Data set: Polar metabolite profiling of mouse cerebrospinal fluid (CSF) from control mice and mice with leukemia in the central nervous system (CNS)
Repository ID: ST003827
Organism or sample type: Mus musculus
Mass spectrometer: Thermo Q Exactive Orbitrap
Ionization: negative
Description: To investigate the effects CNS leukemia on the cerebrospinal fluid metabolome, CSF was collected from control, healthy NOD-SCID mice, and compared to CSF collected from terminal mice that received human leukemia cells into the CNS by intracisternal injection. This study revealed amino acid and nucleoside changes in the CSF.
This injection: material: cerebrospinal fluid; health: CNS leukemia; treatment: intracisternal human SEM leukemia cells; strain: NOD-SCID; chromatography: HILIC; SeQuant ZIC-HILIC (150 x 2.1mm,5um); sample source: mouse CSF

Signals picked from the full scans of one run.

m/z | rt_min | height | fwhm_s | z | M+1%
125.024 | 3.88 | 7.9e5 | 6 | - | -
278.998 | 3.88 | 7.3e5 | 6 | - | -
142.963 | 3.91 | 3.0e6 | 52 | - | -
128.964 | 3.91 | 1.4e6 | 25 | - | -
275.013 | 3.91 | 7.5e5 | 10 | - | -
257.955 | 3.94 | 1.1e6 | 6 | - | -
230.947 | 3.96 | 2.8e6 | 32 | - | -
82.996 | 3.96 | 2.3e6 | 40 | - | -
154.995 | 3.96 | 1.5e6 | 13 | - | -
394.901 | 3.96 | 1.3e6 | 6 | - | -
395.038 | 3.96 | 9.2e5 | 5 | - | -
154.996 | 3.99 | 2.7e6 | 6 | - | -
395.170 | 3.99 | 2.6e6 | 10 | - | -
257.872 | 3.99 | 2.5e6 | 14 | - | -
348.012 | 3.99 | 1.4e6 | 22 | - | -
228.008 | 3.99 | 1.3e6 | 4 | - | -
259.963 | 3.99 | 1.1e6 | 3 | - | -
395.023 | 4.01 | 1.2e6 | 11 | - | -
241.974 | 4.01 | 1.1e6 | 11 | - | -
155.966 | 4.04 | 3.2e6 | 47 | - | -
262.983 | 4.04 | 2.1e6 | 6 | - | -
258.004 | 4.04 | 1.5e6 | 10 | - | -
168.046 | 4.04 | 1.3e6 | 6 | - | -
243.990 | 4.04 | 1.2e6 | 3 | - | -
138.968 | 4.07 | 2.0e6 | 13 | - | -
228.996 | 4.07 | 1.4e6 | 14 | - | -
619.959 | 4.09 | 1.6e6 | 30 | - | -
394.901 | 4.09 | 1.3e6 | 5 | - | -
245.039 | 4.09 | 8.9e5 | 6 | - | -
111.994 | 4.12 | 3.0e6 | 19 | - | -
416.948 | 4.12 | 2.5e6 | 30 | - | -
212.965 | 4.12 | 2.4e6 | 11 | - | -
383.952 | 4.12 | 2.3e6 | 9 | - | -
234.970 | 4.12 | 1.6e6 | 11 | - | -
261.958 | 4.12 | 1.5e6 | 6 | - | -
322.989 | 4.12 | 1.4e6 | 5 | - | -
91.700 | 4.12 | 1.3e6 | 16 | - | -
812.922 | 4.15 | 4.0e6 | 38 | - | -
181.992 | 4.15 | 3.2e6 | 46 | - | -
394.763 | 4.15 | 2.9e6 | 8 | - | -
123.009 | 4.15 | 2.9e6 | 41 | - | -
147.030 | 4.15 | 1.5e6 | 11 | - | -
189.979 | 4.15 | 1.4e6 | 8 | - | -
303.007 | 4.15 | 1.4e6 | 6 | - | -
233.977 | 4.15 | 1.2e6 | 5 | - | -
854.887 | 4.15 | 1.2e6 | 9 | - | -
201.021 | 4.17 | 2.5e6 | 19 | - | -
128.035 | 4.17 | 1.7e6 | 17 | - | -
124.987 | 4.20 | 3.7e6 | 68 | - | -
153.988 | 4.20 | 2.7e6 | 16 | - | -
189.992 | 4.20 | 2.5e6 | 14 | - | -
134.007 | 4.20 | 2.5e6 | 21 | - | -
108.004 | 4.20 | 2.3e6 | 13 | - | -
198.002 | 4.20 | 2.3e6 | 13 | - | -
226.009 | 4.20 | 1.9e6 | 16 | - | -
156.001 | 4.20 | 1.9e6 | 11 | - | -
170.958 | 4.20 | 1.7e6 | 11 | - | -
261.990 | 4.20 | 1.6e6 | 9 | - | -
205.974 | 4.23 | 2.4e6 | 35 | - | -
185.961 | 4.23 | 1.6e6 | 17 | - | -
234.970 | 4.25 | 2.3e6 | 12 | - | -
306.962 | 4.25 | 1.8e6 | 7 | - | -
395.182 | 4.27 | 1.7e6 | 8 | - | -
306.842 | 4.27 | 6.1e5 | 19 | - | -
394.751 | 4.28 | 4.3e6 | 20 | - | -
258.091 | 4.28 | 4.2e6 | 14 | - | -
257.869 | 4.28 | 3.5e6 | 22 | - | -
229.992 | 4.28 | 2.2e6 | 5 | - | -
302.015 | 4.28 | 1.6e6 | 9 | - | -
395.023 | 4.28 | 1.4e6 | 11 | - | -
197.977 | 4.30 | 5.2e6 | 28 | - | -
394.924 | 4.30 | 4.0e6 | 27 | - | -
256.974 | 4.30 | 3.3e6 | 6 | - | -
257.959 | 4.30 | 3.0e6 | 6 | - | -
88.106 | 4.30 | 1.9e6 | 6 | - | -
286.972 | 4.30 | 1.2e6 | 8 | - | -
201.002 | 4.33 | 4.7e6 | 30 | - | -
154.996 | 4.36 | 4.7e6 | 22 | - | -
394.909 | 4.36 | 1.9e6 | 6 | - | -
309.993 | 4.36 | 1.6e6 | 7 | - | -
257.936 | 4.36 | 1.1e6 | 6 | - | -
233.986 | 4.36 | 1.1e6 | 5 | - | -
306.967 | 4.38 | 4.0e6 | 6 | - | -
257.955 | 4.38 | 2.0e6 | 9 | - | -
228.996 | 4.38 | 1.4e6 | 8 | - | -
307.129 | 4.38 | 1.2e6 | 6 | - | -
164.018 | 4.41 | 5.4e6 | 97 | - | -
262.983 | 4.41 | 3.2e6 | 6 | - | -
202.987 | 4.41 | 3.0e6 | 21 | - | -
198.002 | 4.41 | 2.9e6 | 6 | - | -
222.982 | 4.41 | 2.8e6 | 8 | - | -
261.974 | 4.44 | 3.9e6 | 9 | - | -
322.989 | 4.44 | 1.2e6 | 5 | - | -
123.994 | 4.46 | 5.1e6 | 49 | - | -
258.094 | 4.46 | 4.1e6 | 15 | - | -
212.984 | 4.46 | 4.1e6 | 40 | - | -
257.873 | 4.46 | 4.1e6 | 17 | - | -
394.761 | 4.46 | 3.7e6 | 9 | - | -
201.021 | 4.46 | 3.2e6 | 13 | - | -
112.987 | 4.46 | 3.0e6 | 46 | - | -
88.105 | 4.46 | 2.2e6 | 13 | - | -
395.015 | 4.49 | 2.7e6 | 33 | - | -
82.996 | 4.49 | 2.2e6 | 11 | - | -
258.030 | 4.49 | 1.5e6 | 5 | - | -
243.990 | 4.49 | 1.4e6 | 5 | - | -
138.002 | 4.49 | 1.2e6 | 9 | - | -
306.967 | 4.52 | 4.3e6 | 6 | - | -
824.911 | 4.52 | 2.6e6 | 8 | - | -
230.994 | 4.52 | 2.3e6 | 11 | - | -
293.968 | 4.52 | 1.7e6 | 14 | - | -
156.002 | 4.52 | 1.5e6 | 9 | - | -
89.024 | 4.52 | 1.5e6 | 6 | - | -
234.985 | 4.52 | 1.4e6 | 5 | - | -
348.012 | 4.52 | 1.4e6 | 9 | - | -
383.952 | 4.52 | 1.3e6 | 8 | - | -
394.878 | 4.53 | 1.9e6 | 6 | - | -
189.992 | 4.54 | 1.7e6 | 13 | - | -
123.986 | 4.57 | 3.1e6 | 46 | - | -
229.016 | 4.57 | 2.1e6 | 4 | - | -
394.885 | 4.57 | 2.0e6 | 6 | - | -
91.700 | 4.57 | 1.7e6 | 25 | - | -
307.004 | 4.61 | 2.5e6 | 10 | - | -
395.996 | 4.65 | 3.5e6 | 13 | - | -
138.991 | 4.65 | 3.0e6 | 14 | - | -
243.985 | 4.65 | 2.9e6 | 9 | - | -
416.948 | 4.65 | 1.9e6 | 3 | - | -
278.999 | 4.65 | 1.9e6 | 10 | - | -
270.997 | 4.67 | 1.5e6 | 16 | - | -
228.979 | 4.67 | 3.8e6 | 6 | - | -
812.923 | 4.67 | 3.0e6 | 16 | - | -
214.995 | 4.67 | 2.4e6 | 29 | - | -
134.007 | 4.70 | 3.2e6 | 41 | - | -
258.004 | 4.70 | 2.8e6 | 6 | - | -
322.989 | 4.70 | 2.7e6 | 8 | - | -
94.981 | 4.70 | 2.5e6 | 8 | - | -
212.018 | 4.70 | 2.0e6 | 13 | - | -
258.999 | 4.72 | 8.3e5 | 10 | - | -
309.993 | 4.72 | 6.3e5 | 11 | - | -
200.013 | 4.73 | 2.5e6 | 14 | - | -
168.984 | 4.75 | 5.2e6 | 92 | - | -
82.996 | 4.75 | 2.3e6 | 8 | - | -
233.986 | 4.75 | 1.6e6 | 9 | - | -
302.015 | 4.75 | 1.5e6 | 17 | - | -
289.954 | 4.75 | 1.5e6 | 5 | - | -
394.751 | 4.78 | 5.1e6 | 9 | - | -
258.092 | 4.78 | 5.0e6 | 14 | - | -
94.996 | 4.78 | 4.4e6 | 17 | - | -
395.053 | 4.78 | 2.1e6 | 3 | - | -
395.023 | 4.78 | 1.8e6 | 8 | - | -
258.028 | 4.78 | 1.7e6 | 3 | - | -
262.983 | 4.81 | 3.6e6 | 5 | - | -
205.974 | 4.81 | 2.9e6 | 16 | - | -
257.955 | 4.81 | 2.4e6 | 10 | - | -
91.700 | 4.81 | 2.0e6 | 8 | - | -
303.007 | 4.81 | 1.1e6 | 6 | - | -
256.974 | 4.82 | 3.2e6 | 22 | - | -
263.991 | 4.82 | 5.5e5 | 6 | - | -
791.017 | 4.83 | 4.3e6 | 16 | - | -
154.996 | 4.83 | 4.1e6 | 14 | - | -
75.009 | 4.83 | 4.1e6 | 44 | - | -
178.987 | 4.83 | 2.7e6 | 11 | - | -
234.970 | 4.83 | 2.6e6 | 22 | - | -
259.963 | 4.83 | 2.2e6 | 10 | - | -
258.999 | 4.85 | 8.1e5 | 8 | - | -
307.129 | 4.86 | 1.5e6 | 3 | - | -
261.600 | 4.88 | 1.6e6 | 109 | - | -
101.024 | 4.89 | 4.0e6 | 21 | - | -
232.986 | 4.89 | 3.6e6 | 10 | - | -
123.986 | 4.89 | 3.4e6 | 17 | - | -
128.035 | 4.89 | 3.0e6 | 17 | - | -
261.990 | 4.89 | 2.0e6 | 8 | - | -
395.054 | 4.90 | 2.0e6 | 6 | - | -
812.922 | 4.91 | 3.9e6 | 11 | - | -
87.009 | 4.91 | 3.8e6 | 16 | - | -
791.000 | 4.91 | 3.4e6 | 14 | - | -
153.988 | 4.91 | 2.4e6 | 8 | - | -
214.987 | 4.94 | 3.4e6 | 14 | - | -
350.987 | 4.94 | 2.5e6 | 6 | - | -
286.972 | 4.94 | 2.0e6 | 5 | - | -
394.825 | 4.94 | 1.6e6 | 5 | - | -
243.990 | 4.94 | 1.4e6 | 5 | - | -
396.934 | 4.96 | 1.4e6 | 8 | - | -
395.182 | 4.96 | 3.8e6 | 8 | - | -
395.996 | 4.96 | 3.3e6 | 8 | - | -
226.009 | 4.96 | 2.0e6 | 10 | - | -
88.108 | 4.96 | 1.7e6 | 13 | - | -
241.974 | 4.96 | 1.4e6 | 5 | - | -
305.970 | 4.98 | 5.3e6 | 32 | - | -
261.592 | 4.98 | 1.2e6 | 106 | - | -
306.842 | 4.98 | 7.3e5 | 21 | - | -
201.021 | 4.99 | 3.1e6 | 13 | - | -
395.023 | 4.99 | 2.8e6 | 5 | - | -
309.993 | 4.99 | 1.7e6 | 4 | - | -
225.997 | 5.02 | 3.8e6 | 5 | - | -
229.993 | 5.02 | 2.5e6 | 6 | - | -
322.989 | 5.02 | 2.2e6 | 6 | - | -
259.963 | 5.02 | 2.1e6 | 13 | - | -
233.977 | 5.02 | 1.9e6 | 6 | - | -
257.873 | 5.04 | 4.4e6 | 4 | - | -
307.004 | 5.06 | 3.1e6 | 41 | - | -
